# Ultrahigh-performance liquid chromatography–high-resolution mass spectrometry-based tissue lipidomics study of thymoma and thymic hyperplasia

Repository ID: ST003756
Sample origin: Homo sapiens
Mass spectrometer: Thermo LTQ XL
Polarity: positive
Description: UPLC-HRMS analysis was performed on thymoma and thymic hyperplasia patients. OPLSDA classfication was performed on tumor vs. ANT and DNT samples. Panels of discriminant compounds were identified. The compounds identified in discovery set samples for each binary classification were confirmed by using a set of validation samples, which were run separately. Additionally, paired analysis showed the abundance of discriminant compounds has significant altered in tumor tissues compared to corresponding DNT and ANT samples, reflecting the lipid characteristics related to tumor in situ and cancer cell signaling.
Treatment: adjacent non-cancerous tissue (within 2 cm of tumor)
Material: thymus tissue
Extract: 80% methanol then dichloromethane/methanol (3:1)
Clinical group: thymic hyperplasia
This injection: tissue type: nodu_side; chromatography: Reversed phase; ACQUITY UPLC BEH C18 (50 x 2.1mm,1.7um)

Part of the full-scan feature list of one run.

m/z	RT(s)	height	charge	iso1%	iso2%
768.446	579	3.5e3	-	-	-
550.626	580	2.0e4	1	39	-
768.655	580	5.0e3	-	-	-
786.856	580	4.3e3	-	-	-
786.404	580	3.8e3	-	-	-
740.519	580	3.3e3	-	-	-
768.521	581	1.7e4	1	50	-
884.520	581	1.2e4	-	-	-
773.659	581	6.9e3	-	-	-
772.564	581	6.1e3	-	-	-
768.462	581	4.8e3	-	-	-
769.587	582	1.0e4	-	-	-
794.585	582	7.7e3	-	-	-
786.364	582	3.4e3	-	-	-
795.569	583	6.8e4	1	21	-
132.101	583	6.6e4	-	-	-
658.538	583	1.9e4	1	46	-
728.602	583	1.7e4	1	52	-
192.141	583	5.1e3	-	-	-
721.545	583	4.9e3	-	-	-
198.709	583	4.9e3	-	-	-
617.981	583	3.6e3	-	-	-
540.533	584	4.7e4	1	27	6
660.554	584	1.9e4	-	-	-
689.588	584	1.3e4	1	19	-
856.524	584	5.9e3	1	62	-
682.360	584	4.6e3	1	50	-
686.570	585	3.2e4	1	39	-
750.600	585	1.4e4	1	44	14
585.591	585	1.3e4	1	49	-
972.493	585	8.0e3	1	63	-
644.595	585	6.7e3	1	55	-
627.515	585	6.0e3	-	-	-
774.663	585	3.9e3	-	-	-
820.618	585	3.7e3	-	-	-
794.844	585	3.7e3	-	-	-
600.517	585	3.5e3	-	-	-
338.341	585	3.4e3	-	-	-
790.531	586	1.6e4	1	50	-
146.165	586	1.0e4	-	-	-
885.523	586	5.9e3	-	-	-
898.572	586	3.5e3	-	-	-
688.586	587	2.9e4	-	-	-
684.554	587	2.0e4	1	50	-
768.500	587	7.5e3	-	-	-
228.149	587	3.8e3	-	-	-
906.502	587	3.8e3	-	-	-
713.588	588	2.2e4	-	-	-
796.617	588	1.4e4	-	-	-
661.557	588	7.7e3	-	-	-
627.507	588	6.1e3	1	56	-
758.604	588	5.2e3	-	-	-
624.554	588	4.8e3	-	-	-
786.679	588	4.0e3	-	-	-
664.578	588	3.3e3	-	-	-
712.586	591	4.5e4	-	-	-
784.582	591	1.5e4	1	50	-
797.621	591	7.9e3	1	29	-
714.591	591	4.1e3	-	-	-
776.614	593	1.6e4	-	-	-
331.339	593	4.2e3	-	-	-
115.122	595	6.6e4	-	-	-
622.538	595	3.4e3	-	-	-
826.628	595	3.4e3	-	-	-
111.091	596	5.4e4	-	-	-
777.617	596	7.8e3	-	-	-
822.634	597	4.4e3	1	65	-
735.626	598	5.1e3	-	-	-
650.569	600	6.0e3	1	51	-
640.622	601	3.3e4	1	35	6
302.305	601	1.1e4	-	-	-
776.556	602	3.6e3	-	-	-
718.572	603	1.3e4	1	37	-
114.065	604	7.9e3	-	-	-
836.614	607	2.5e4	1	44	-
111.091	608	4.7e4	-	-	-
770.567	608	2.2e4	1	41	-
522.595	608	1.0e4	1	33	-
715.229	608	6.2e3	-	-	-
744.516	610	5.7e3	-	-	-
745.589	610	5.0e3	-	-	-
752.556	610	4.6e3	-	-	-
684.233	610	4.2e3	-	-	-
552.533	611	5.7e3	1	43	-
812.575	611	4.7e3	-	-	-
948.493	612	5.8e3	1	71	-
603.497	612	4.2e3	1	49	-
712.233	613	5.8e4	1	45	23
766.533	614	1.1e4	1	41	-
684.225	614	6.2e3	1	68	-
684.177	614	5.3e3	1	61	46
832.524	614	3.6e3	-	-	-
603.514	614	3.3e3	1	58	-
838.629	615	2.1e4	-	-	-
744.588	615	8.1e3	1	23	-
860.519	615	6.8e3	1	58	-
196.832	615	6.7e3	-	-	-
744.508	615	4.4e3	-	-	-
198.711	615	4.3e3	-	-	-
882.501	615	3.8e3	-	-	-
